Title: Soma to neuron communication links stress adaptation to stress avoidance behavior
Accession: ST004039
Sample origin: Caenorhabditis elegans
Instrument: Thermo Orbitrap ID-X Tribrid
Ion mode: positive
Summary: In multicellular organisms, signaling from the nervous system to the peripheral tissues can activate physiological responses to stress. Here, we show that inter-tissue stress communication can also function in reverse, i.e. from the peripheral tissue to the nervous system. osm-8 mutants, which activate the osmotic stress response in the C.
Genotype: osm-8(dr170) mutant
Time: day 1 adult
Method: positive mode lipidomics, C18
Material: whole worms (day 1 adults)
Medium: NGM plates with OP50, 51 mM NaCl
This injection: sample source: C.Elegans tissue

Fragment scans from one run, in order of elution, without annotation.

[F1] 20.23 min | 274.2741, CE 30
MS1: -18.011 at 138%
70.880 139 / 85.931 100 / 130.855 92
244.255 110 / 274.273 999

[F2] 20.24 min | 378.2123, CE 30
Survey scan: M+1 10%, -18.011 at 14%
54.454 743 / 73.765 757 / 75.550 803
88.112 999

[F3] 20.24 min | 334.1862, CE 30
56.525 901 / 62.594 982 / 70.249 837
78.531 999 / 88.741 964 / 98.315 942
232.930 839 / 283.149 834

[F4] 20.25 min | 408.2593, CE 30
88.112 999 / 109.002 503 / 133.086 563
199.086 463 / 216.806 521 / 269.291 523
302.284 464

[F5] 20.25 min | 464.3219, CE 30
74.096 999 / 88.112 302 / 340.089 67
453.435 96

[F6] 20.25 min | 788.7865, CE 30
96.410 618 / 184.073 999 / 189.712 584
237.331 625 / 281.814 699

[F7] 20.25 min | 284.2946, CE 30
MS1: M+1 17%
59.154 124 / 72.507 114 / 77.046 132
112.068 131 / 197.345 137 / 284.295 999

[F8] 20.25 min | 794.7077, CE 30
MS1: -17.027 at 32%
112.918 443 / 117.101 404 / 121.101 477
132.139 703 / 264.107 407 / 308.036 397
533.454 903 / 547.476 439 / 555.442 999
569.459 741

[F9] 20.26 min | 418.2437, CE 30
74.097 317 / 88.112 999 / 92.010 215
102.127 500

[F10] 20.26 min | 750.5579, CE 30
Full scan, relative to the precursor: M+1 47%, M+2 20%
88.112 999

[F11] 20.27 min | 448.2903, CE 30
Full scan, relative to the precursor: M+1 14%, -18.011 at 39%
59.287 85 / 65.560 101 / 74.255 94
80.777 90 / 88.112 999 / 116.852 92
118.761 105 / 143.337 84 / 174.708 93

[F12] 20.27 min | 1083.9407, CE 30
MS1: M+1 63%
172.869 201 / 176.201 209 / 310.312 356
355.993 209 / 589.560 999

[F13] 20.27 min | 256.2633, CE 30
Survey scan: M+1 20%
67.010 81 / 80.977 75 / 194.010 141
256.263 999

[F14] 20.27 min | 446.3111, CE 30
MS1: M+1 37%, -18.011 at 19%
60.939 141 / 74.096 119 / 88.112 999
102.128 385

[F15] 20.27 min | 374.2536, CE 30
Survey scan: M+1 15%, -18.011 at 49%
59.061 255 / 88.112 999 / 102.128 286
267.926 184

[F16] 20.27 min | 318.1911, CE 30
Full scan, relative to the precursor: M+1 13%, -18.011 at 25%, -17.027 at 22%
66.955 615 / 95.923 651 / 99.044 999
153.991 759 / 200.037 726 / 227.003 751

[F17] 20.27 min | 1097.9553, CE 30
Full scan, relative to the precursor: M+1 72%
225.154 300 / 310.313 456 / 345.853 314
389.148 288 / 589.558 999 / 707.153 292
1096.260 308

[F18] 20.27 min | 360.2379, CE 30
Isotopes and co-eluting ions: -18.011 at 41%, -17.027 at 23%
54.783 162 / 55.387 159 / 67.546 197
80.319 176 / 87.455 174 / 88.112 999
129.978 160 / 175.145 172 / 180.317 147

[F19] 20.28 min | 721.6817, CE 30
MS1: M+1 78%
183.511 912 / 377.259 966 / 398.577 999

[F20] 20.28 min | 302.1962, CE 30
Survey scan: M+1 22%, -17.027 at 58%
51.210 914 / 54.027 844 / 77.602 999
98.586 956 / 110.273 890 / 117.597 881
141.636 945 / 214.531 965 / 232.811 971
277.537 841

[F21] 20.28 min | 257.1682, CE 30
53.846 97 / 257.168 999

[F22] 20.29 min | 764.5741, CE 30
88.112 24 / 102.128 999

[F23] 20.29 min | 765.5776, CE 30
98.064 33 / 102.128 999 / 103.131 120
123.118 29 / 331.279 31 / 378.207 35

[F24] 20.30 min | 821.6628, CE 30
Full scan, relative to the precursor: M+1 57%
94.001 110 / 131.096 81 / 177.149 88
184.072 82 / 255.715 82 / 821.662 999

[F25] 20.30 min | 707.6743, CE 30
88.112 436 / 131.924 443 / 216.933 388
406.739 478 / 495.266 999 / 551.329 779
607.396 744

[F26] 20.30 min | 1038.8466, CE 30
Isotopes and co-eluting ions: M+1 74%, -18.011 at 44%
266.140 59 / 279.268 105 / 310.311 346
324.326 83 / 617.553 192 / 631.565 999
632.566 101

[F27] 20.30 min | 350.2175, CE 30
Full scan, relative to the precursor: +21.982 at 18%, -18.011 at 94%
67.056 931 / 200.832 999 / 243.205 951
316.805 987

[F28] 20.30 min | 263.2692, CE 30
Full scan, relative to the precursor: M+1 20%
126.077 95 / 128.853 122 / 132.138 999
146.154 279

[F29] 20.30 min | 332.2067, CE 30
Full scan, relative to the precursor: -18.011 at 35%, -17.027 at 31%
72.337 621 / 82.726 520 / 88.112 999
253.728 637

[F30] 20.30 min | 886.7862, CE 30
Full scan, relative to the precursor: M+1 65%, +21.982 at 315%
121.032 722 / 184.074 999 / 496.248 758
